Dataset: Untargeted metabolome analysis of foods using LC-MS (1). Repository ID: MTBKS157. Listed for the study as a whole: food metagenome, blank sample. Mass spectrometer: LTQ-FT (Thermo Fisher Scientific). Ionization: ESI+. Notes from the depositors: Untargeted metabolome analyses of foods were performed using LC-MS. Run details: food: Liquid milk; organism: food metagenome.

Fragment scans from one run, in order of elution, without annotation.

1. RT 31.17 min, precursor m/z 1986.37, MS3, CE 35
strong (>30%): 1854.699 1877.039 1913.527 1921.096 1935.618 1940.365 1949.359 1953.374 1955.456 1963.051 1964.917 1966.091 1973.557 1977.471 1979.760
medium (5-30%): 1907.612 1945.236 1947.713

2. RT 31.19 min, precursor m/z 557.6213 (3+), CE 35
strong (>30%): 411.507 425.778 821.605
medium (5-30%): 359.825 376.309 412.488 417.396 474.301 495.444 523.550 532.837 702.371 711.109 724.436 733.521 767.712 822.623 850.607

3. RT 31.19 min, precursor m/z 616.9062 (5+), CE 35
strong (>30%): 516.817 732.271 767.409 774.485 1823.187 1946.464 1969.996 1981.168 1985.410 1988.555 1990.212 1998.393
medium (5-30%): 512.243 768.048 775.105 1880.865 1975.061 1995.584

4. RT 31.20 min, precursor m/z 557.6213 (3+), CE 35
strong (>30%): 411.308 412.200 426.080 532.913 702.716 724.295 821.459 822.459 850.559 851.564
medium (5-30%): 318.723 361.199 376.253 402.675 417.482 461.021 752.416 920.671

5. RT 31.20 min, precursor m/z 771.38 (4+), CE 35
strong (>30%): 633.103 1922.745 1936.071 1976.523 1980.078 1981.324 1982.387 1986.686 1987.853
medium (5-30%): 909.260 1919.396 1926.620 1942.835 1945.445 1965.232 1978.395 1985.326 1995.938

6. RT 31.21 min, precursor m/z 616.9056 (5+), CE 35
strong (>30%): 516.970 767.652 774.628 1874.299 1931.085 1959.902 1964.432 1984.687 1986.657 1991.931 1993.261
medium (5-30%): 512.119 1900.066 1934.127 1952.451 1968.200 1994.570 1995.304

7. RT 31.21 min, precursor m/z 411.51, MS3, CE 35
strong (>30%): 300.388 373.821 402.950
medium (5-30%): 185.153 223.357 360.417 403.977

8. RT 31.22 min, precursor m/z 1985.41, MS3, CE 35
strong (>30%): 1867.495 1876.368 1890.909 1907.407 1934.061 1947.195 1950.920 1957.636 1964.821 1968.145 1969.246 1970.440 1977.201 1979.844 1983.581
medium (5-30%): 1885.170 1959.259 1979.057

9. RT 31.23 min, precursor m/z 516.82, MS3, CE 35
strong (>30%): 481.392
medium (5-30%): 176.653 284.206 285.324 486.944

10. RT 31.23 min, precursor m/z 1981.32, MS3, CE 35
strong (>30%): 1883.222 1886.319 1887.946 1956.826 1963.436
medium (5-30%): 1861.408 1902.094 1912.717 1933.227 1935.272 1936.115 1942.727 1948.541 1949.841 1951.969 1971.326 1974.406 1975.318

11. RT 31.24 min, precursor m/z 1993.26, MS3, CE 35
strong (>30%): 1851.218 1864.827 1890.892 1907.594 1921.634 1942.332 1945.601 1962.054 1966.547 1969.811 1974.556 1977.424 1980.286 1981.544 1983.185 1985.455 1986.375 1991.302

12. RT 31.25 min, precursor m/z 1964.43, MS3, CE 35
strong (>30%): 1818.899 1858.414 1913.087 1914.095 1930.021 1935.941 1939.723 1947.763 1950.248 1956.514
medium (5-30%): 1783.359 1855.009 1876.483 1916.252 1923.879 1943.113 1946.276 1947.144

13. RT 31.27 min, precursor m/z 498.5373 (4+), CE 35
strong (>30%): 490.033 621.976 1921.635 1962.502 1988.024
medium (5-30%): 382.225 588.297 610.334 615.996 625.640 1891.593 1913.740 1964.173 1965.908 1968.558 1979.447 1989.643 1990.620

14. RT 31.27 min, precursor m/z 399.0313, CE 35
strong (>30%): 382.150 388.017 388.888 392.307
medium (5-30%): 345.451 375.840
weak (<5%): 390.139

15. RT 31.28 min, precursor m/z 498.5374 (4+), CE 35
strong (>30%): 490.109 622.180 1987.941 1989.831
medium (5-30%): 388.156 485.694 588.482 610.511 616.206 625.301 1789.489 1942.392 1959.537 1960.192 1965.511 1976.333 1979.929 1988.769

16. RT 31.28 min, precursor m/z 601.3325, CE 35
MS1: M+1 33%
strong (>30%): 407.269
medium (5-30%): 544.789

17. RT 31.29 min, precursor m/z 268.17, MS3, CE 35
strong (>30%): 212.119
medium (5-30%): 252.255

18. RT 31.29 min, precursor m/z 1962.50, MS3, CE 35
strong (>30%): 1930.325 1946.726
medium (5-30%): 1718.004 1866.400 1884.488 1888.757 1890.076 1895.028 1904.182 1923.687 1937.990 1940.288 1940.909 1949.320 1949.988 1951.606 1955.631
weak (<5%): 1944.646

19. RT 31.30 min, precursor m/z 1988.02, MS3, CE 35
strong (>30%): 1780.246 1868.235 1925.081 1925.991 1935.312 1942.122 1978.637 1981.585 1985.740
medium (5-30%): 1902.932 1931.966 1943.060 1943.913 1944.751 1948.221 1956.535 1963.543 1968.259

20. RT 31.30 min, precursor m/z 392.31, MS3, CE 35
strong (>30%): 382.085
medium (5-30%): 227.105 230.095 268.623 310.970 314.575 375.440 376.083 377.182 379.784 384.377
weak (<5%): 277.406

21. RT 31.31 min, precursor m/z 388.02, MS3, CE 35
strong (>30%): 382.217
medium (5-30%): 345.092
weak (<5%): 377.197

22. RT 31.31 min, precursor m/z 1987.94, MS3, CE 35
strong (>30%): 1926.559 1932.717 1933.573 1942.435 1943.843 1946.255 1949.085 1950.157 1959.385 1961.805 1966.698 1977.042 1978.187 1979.608
medium (5-30%): 1909.875 1916.454 1967.383 1972.434

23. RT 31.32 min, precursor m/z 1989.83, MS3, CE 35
strong (>30%): 1892.085 1949.128 1951.974 1974.191 1981.357 1983.599
medium (5-30%): 1851.544 1901.260 1924.987 1931.630 1945.825 1954.342 1959.077 1965.317 1980.601 1982.244 1984.752 1985.969

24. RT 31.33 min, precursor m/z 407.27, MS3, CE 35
strong (>30%): 213.158 310.214

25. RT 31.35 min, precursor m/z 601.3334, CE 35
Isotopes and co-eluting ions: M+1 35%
strong (>30%): 407.356
medium (5-30%): 213.097 310.132

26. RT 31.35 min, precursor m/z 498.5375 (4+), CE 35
strong (>30%): 1917.543 1966.360 1978.783 1983.890 1985.670
medium (5-30%): 622.002 1872.710 1890.753 1916.369 1924.379 1930.636 1944.637 1957.755 1973.906 1979.914 1988.287 1989.082 1993.579

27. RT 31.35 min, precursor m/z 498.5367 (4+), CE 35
strong (>30%): 490.162 621.957 1932.302 1933.107 1957.695 1962.848 1966.306 1973.768 1974.677 1981.911
medium (5-30%): 582.387 588.290 616.022 625.690 1896.988 1905.447 1980.914 1987.526

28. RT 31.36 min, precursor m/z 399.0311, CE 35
strong (>30%): 382.176 388.075 388.729 392.275
medium (5-30%): 318.977 351.142 387.074

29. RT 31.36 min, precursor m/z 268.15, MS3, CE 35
strong (>30%): 212.101

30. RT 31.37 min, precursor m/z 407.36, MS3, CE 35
strong (>30%): 213.057 310.241

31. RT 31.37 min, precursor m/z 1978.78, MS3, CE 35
strong (>30%): 1900.759 1907.015 1920.502 1932.314 1941.356 1943.809 1945.344 1948.759 1950.801 1951.936 1957.955 1963.063 1966.930 1970.362 1975.466
medium (5-30%): 1939.347 1955.167 1956.913

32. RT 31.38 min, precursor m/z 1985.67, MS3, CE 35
strong (>30%): 1914.601 1915.864 1982.620
medium (5-30%): 1881.649 1918.402 1922.353 1932.150 1940.410 1948.941 1958.484 1961.800 1967.082 1971.590 1972.263 1973.453 1975.226 1980.100 1983.806

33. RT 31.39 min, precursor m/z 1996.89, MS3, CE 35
strong (>30%): 1875.418 1890.584 1907.587 1950.535 1959.199 1968.145 1976.255 1983.309 1984.383 1990.937 1992.617 1993.373
medium (5-30%): 1876.444 1923.386 1957.086 1977.595 1988.365 1988.995

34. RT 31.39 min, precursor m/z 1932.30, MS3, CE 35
strong (>30%): 1928.815
medium (5-30%): 1703.133 1833.852 1849.589 1861.110 1875.301 1887.822 1891.698 1895.775 1899.157 1910.014 1921.104 1926.191 1927.326 1930.463
weak (<5%): 1909.029 1911.801

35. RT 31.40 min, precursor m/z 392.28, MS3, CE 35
strong (>30%): 291.262 333.704 351.353 381.869 382.549
medium (5-30%): 125.163 130.071 339.574 375.294 376.723

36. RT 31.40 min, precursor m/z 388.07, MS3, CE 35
strong (>30%): 302.549 382.035
medium (5-30%): 336.249

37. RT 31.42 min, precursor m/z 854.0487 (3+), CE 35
strong (>30%): 1929.114 1966.105 1985.708 1992.809
medium (5-30%): 821.680 1825.029 1907.612 1915.444 1932.268 1939.540 1945.208 1956.172 1962.412 1967.199 1969.443 1979.849 1983.884 1994.174

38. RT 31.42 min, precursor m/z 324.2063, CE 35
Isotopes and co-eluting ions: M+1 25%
strong (>30%): 268.208

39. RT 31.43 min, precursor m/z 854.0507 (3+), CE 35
strong (>30%): 821.640 1875.621 1906.902 1939.078 1969.454 1972.811 1987.644 1988.526 1993.122
medium (5-30%): 815.843 1818.537 1908.279 1958.664 1977.292 1979.334 1981.234 1983.321 1984.709

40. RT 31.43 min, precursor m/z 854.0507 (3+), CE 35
strong (>30%): 1936.995 1938.463 1982.634
medium (5-30%): 821.854 1708.514 1928.685 1929.828 1932.563 1936.269 1955.633 1969.105 1971.211 1974.898 1976.069 1985.209 1986.897 1995.531 1998.953

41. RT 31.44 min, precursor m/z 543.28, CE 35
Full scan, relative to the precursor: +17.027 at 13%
strong (>30%): 373.272
weak (<5%): 525.316

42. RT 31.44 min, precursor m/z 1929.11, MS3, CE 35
strong (>30%): 1866.313 1881.218 1885.721 1896.615
medium (5-30%): 1725.204 1819.948 1844.360 1846.658 1851.810 1869.876 1882.618 1895.453 1901.351 1905.817 1913.487 1914.349 1921.039 1926.831

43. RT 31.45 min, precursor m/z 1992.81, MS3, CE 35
strong (>30%): 1911.479 1966.489 1981.292 1988.719
medium (5-30%): 1851.872 1910.374 1920.099 1924.336 1928.124 1934.679 1952.436 1955.005 1956.142 1971.887 1977.703 1979.441 1980.482 1986.274

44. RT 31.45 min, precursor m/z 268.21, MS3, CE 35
strong (>30%): 212.159
medium (5-30%): 252.126

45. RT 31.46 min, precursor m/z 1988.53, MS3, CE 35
strong (>30%): 1935.658 1948.441 1954.814 1956.503 1963.963 1970.741 1975.813 1977.480 1982.564 1985.719
medium (5-30%): 1895.274 1913.143 1914.000 1942.174 1960.457 1967.819 1971.597 1986.976

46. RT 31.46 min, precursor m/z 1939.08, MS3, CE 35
strong (>30%): 1764.456 1768.114 1869.958 1886.338 1887.022 1890.463 1894.264 1909.749 1910.792 1924.727 1926.298 1927.510 1930.453 1932.224
medium (5-30%): 1822.927 1889.418 1893.495 1912.390

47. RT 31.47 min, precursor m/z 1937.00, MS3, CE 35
strong (>30%): 1846.418 1878.775 1883.417 1889.148 1899.198 1901.577 1914.740 1921.354 1929.382
medium (5-30%): 1762.620 1804.265 1840.282 1891.271 1905.891 1908.994 1918.996 1927.226 1931.316

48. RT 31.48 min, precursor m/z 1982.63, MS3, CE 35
strong (>30%): 1870.551 1907.309 1912.264 1929.728 1932.247 1938.051 1942.568 1954.457 1959.812 1960.876 1965.569 1970.414 1974.166 1975.044
medium (5-30%): 1830.649 1834.195 1857.849 1977.098

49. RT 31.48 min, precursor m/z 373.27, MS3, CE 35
strong (>30%): 226.048 259.004 356.581
medium (5-30%): 357.903

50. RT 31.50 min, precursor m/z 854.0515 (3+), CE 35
strong (>30%): 821.563 822.265 1960.618 1964.167 1975.609 1976.400 1986.230 1994.485 1995.833 1997.459 1999.964
medium (5-30%): 1911.382 1966.455 1968.765 1979.806 1982.504 1988.100 1993.832

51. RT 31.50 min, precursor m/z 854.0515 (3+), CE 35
strong (>30%): 821.682
medium (5-30%): 809.778 815.455 816.071 977.568 1859.670 1938.128 1945.599 1954.894 1956.493 1967.093 1969.721 1971.626 1977.281 1985.791 1986.591 1996.654 1999.338

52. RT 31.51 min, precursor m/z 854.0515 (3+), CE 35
strong (>30%): 821.824 1943.558 1968.366
medium (5-30%): 816.167 1877.484 1903.925 1947.945 1950.091 1958.206 1960.761 1966.391 1971.041 1973.881 1977.927 1978.673 1993.292 1995.337 1999.448

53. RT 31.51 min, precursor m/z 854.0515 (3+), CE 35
strong (>30%): 821.816 1978.966
medium (5-30%): 815.913 822.659 1874.832 1903.455 1909.479 1935.542 1950.913 1961.994 1962.658 1971.430 1980.073 1986.422 1990.986 1992.047 1994.683 1999.787

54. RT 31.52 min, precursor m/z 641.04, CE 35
strong (>30%): 599.469 628.110 632.321
medium (5-30%): 438.419 443.662 529.212 544.764 553.563 556.843 562.281 563.069 591.514 593.917 600.527 605.539 607.745 611.966 617.172

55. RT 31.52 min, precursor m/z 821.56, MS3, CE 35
strong (>30%): 545.028 608.617 747.412 786.521 792.718 810.148
medium (5-30%): 422.659 607.628 633.456 644.885 679.899 688.294 708.118 735.242 743.379 761.512 765.874 778.694

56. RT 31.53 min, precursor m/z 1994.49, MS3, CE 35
strong (>30%): 1897.684 1937.972 1952.055 1955.994 1972.298 1973.538 1977.609 1979.597 1981.277 1985.692 1991.968
medium (5-30%): 1903.762 1908.503 1917.165 1940.717 1961.387 1963.529 1966.855

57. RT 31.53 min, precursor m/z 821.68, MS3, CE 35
strong (>30%): 608.460 646.519 666.176 743.595 744.225 810.099
medium (5-30%): 373.221 615.429 617.059 661.764 673.026 726.572 734.266 739.318 747.338 774.773 776.660 794.638

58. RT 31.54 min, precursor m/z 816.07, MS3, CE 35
strong (>30%): 632.483 648.554 771.549 785.143 804.543
medium (5-30%): 308.860 372.879 465.859 500.336 754.973

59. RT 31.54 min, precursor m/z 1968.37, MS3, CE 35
strong (>30%): 1920.367 1951.716 1953.594 1959.356
medium (5-30%): 1787.008 1841.481 1844.698 1878.940 1880.440 1899.737 1907.335 1930.195 1939.536 1947.053 1950.019 1956.974 1960.815 1966.583

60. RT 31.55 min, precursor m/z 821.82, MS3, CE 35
strong (>30%): 419.913 542.866 628.540 662.568 670.936 720.983 744.380 747.649 773.186 793.992 810.077 810.927
medium (5-30%): 534.297 544.878 633.687 637.221 678.503 767.886

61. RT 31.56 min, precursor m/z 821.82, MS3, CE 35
strong (>30%): 580.873 606.689 615.987 629.395 673.027 679.513 744.042 754.409 785.858 803.780 809.948 810.581
medium (5-30%): 324.278 551.449 628.508 632.242 726.291 776.574

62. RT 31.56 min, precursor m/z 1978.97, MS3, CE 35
strong (>30%): 1881.096 1903.290 1924.889 1960.048 1966.160 1975.859
medium (5-30%): 1839.158 1864.985 1917.945 1920.710 1935.554 1943.340 1953.878 1955.276 1957.442 1961.801 1964.901 1972.232

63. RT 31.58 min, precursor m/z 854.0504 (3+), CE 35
strong (>30%): 815.932 821.783
medium (5-30%): 743.699 810.032 842.651 977.507 1927.364 1937.809 1951.118 1961.956 1966.909 1969.822 1971.452 1989.870 1999.950
weak (<5%): 747.516 907.600 1996.175

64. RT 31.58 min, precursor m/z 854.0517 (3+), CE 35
strong (>30%): 821.653 1972.009
medium (5-30%): 615.531 816.002 1887.983 1905.495 1921.803 1942.275 1963.903 1973.518 1977.043 1981.127 1987.391 1989.788 1993.432 1994.947 1996.521 1998.443

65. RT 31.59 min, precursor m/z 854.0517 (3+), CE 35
strong (>30%): 815.951 821.662 822.301 1980.832
medium (5-30%): 743.790 810.099 842.658 977.477 1910.764 1942.999 1950.356 1951.121 1961.282 1987.910 1989.515 1993.281 1996.531 1998.447

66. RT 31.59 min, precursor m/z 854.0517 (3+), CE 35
strong (>30%): 821.890 1999.607
medium (5-30%): 792.699 816.095 822.690 842.988 1950.059 1953.152 1955.084 1966.452 1968.095 1980.557 1984.085 1986.098 1991.405 1992.791 1994.681 1998.607

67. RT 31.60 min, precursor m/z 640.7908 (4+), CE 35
strong (>30%): 528.838 599.518 612.224 628.151 632.365 1892.331 1953.042 1964.021 1971.870 1988.017 1989.882 1996.323
medium (5-30%): 562.448 1945.179 1984.107 1994.207 1995.228 1999.866

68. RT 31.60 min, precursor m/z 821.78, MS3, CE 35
strong (>30%): 735.393 743.254 785.314 804.259 810.030 810.748
medium (5-30%): 551.438 553.941 601.137 615.661 679.467 726.984 736.014 744.193 773.130 774.690 794.570 795.224

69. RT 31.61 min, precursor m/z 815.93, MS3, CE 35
strong (>30%): 487.616 499.603 535.238 607.042 630.692 671.006 708.359 722.943 774.704 804.885
medium (5-30%): 590.717 616.182 632.371 663.034 681.018 704.962 712.726 748.781

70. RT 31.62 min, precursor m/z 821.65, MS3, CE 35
strong (>30%): 500.377 544.346 615.469 679.677 727.978 735.159 767.045 775.786 810.314
medium (5-30%): 468.889 499.269 519.472 542.697 598.440 628.559 629.480 632.573 713.473

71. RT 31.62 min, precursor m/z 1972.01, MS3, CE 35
strong (>30%): 1965.415 1968.732
medium (5-30%): 1867.228 1894.130 1898.511 1901.473 1909.446 1920.029 1923.923 1938.779 1945.439 1947.200 1948.573 1951.288 1953.127 1960.242 1963.855 1970.130

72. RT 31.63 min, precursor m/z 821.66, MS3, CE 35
strong (>30%): 608.722 624.586 670.969 673.040 679.339 734.774 743.698 747.466 768.888 785.987
medium (5-30%): 374.506 646.526 735.641 774.332 798.947 804.914 810.776 813.390

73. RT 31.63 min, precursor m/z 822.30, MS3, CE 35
strong (>30%): 388.431 499.411 606.492 615.594 632.454 649.639 683.060 684.315 688.416 735.628 747.479 786.094 800.358 809.891 811.360
medium (5-30%): 608.932 804.852 810.664

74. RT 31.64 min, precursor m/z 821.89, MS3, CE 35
strong (>30%): 743.771 809.910 810.614
medium (5-30%): 503.434 615.363 632.284 670.944 672.771 727.033 728.271 734.831 735.540 744.515 747.308 772.726 774.778 776.548 794.162
